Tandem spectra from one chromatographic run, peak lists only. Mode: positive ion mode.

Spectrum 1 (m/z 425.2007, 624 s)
Product m/z   norm. int. %
---------------------------
123.0138      28
132.9686      28
137.0311      33
163.0941      30
181.0621      33
251.0697      27
251.1106      38
293.1248      41
423.1921      70
423.2288      100

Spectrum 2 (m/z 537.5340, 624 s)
Product m/z   norm. int. %
---------------------------
90.9467       17
226.9347      41
235.1149      18
282.2657      100
293.1195      44
293.1598      19
299.2898      30
367.1888      19
535.2749      32
537.5306      54

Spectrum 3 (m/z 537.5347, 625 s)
Product m/z   norm. int. %
---------------------------
90.9461       18
195.0442      38
226.9354      32
237.0909      33
281.2844      30
282.2670      100
283.2677      31
299.2975      22
353.1981      18
537.5354      64

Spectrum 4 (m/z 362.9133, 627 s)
Product m/z   norm. int. %
---------------------------
90.9470       51
158.9446      90
226.9364      87
275.1497      27
307.1444      19
317.1956      22
361.0768      16
361.1428      100
361.2294      45
361.2857      29

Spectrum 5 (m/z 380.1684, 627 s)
Product m/z   norm. int. %
---------------------------
175.0154      44
179.0450      66
209.0583      84
223.0774      95
251.1128      100
310.8734      48
313.1821      46
363.1771      52
378.2683      69
380.1650      85

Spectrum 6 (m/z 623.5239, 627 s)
Product m/z   norm. int. %
---------------------------
181.0636      29
186.9389      19
227.9092      14
229.9066      17
329.9472      19
540.0045      19
621.2896      14
621.3240      27
621.3616      22
623.5221      100

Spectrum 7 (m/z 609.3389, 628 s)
Product m/z   norm. int. %
---------------------------
80.9142       5
137.0324      7
181.0594      5
209.0616      7
225.0395      5
251.0879      5
307.1134      6
337.1548      5
607.3133      13
609.3400      100

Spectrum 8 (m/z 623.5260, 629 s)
Product m/z   norm. int. %
---------------------------
228.8996      20
245.9239      16
247.0396      16
269.1010      16
290.9105      18
393.9724      19
413.9679      20
540.0007      56
621.3503      22
623.5258      100

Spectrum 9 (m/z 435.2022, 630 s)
Product m/z   norm. int. %
---------------------------
191.0861      36
263.0352      30
307.1511      27
311.1324      58
367.1652      25
375.2629      27
417.9781      27
433.1746      61
433.2123      26
433.2786      100

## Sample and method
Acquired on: maXis
Run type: blank
Project: 20200205 FecalKit LCMS Evaluation
MassIVE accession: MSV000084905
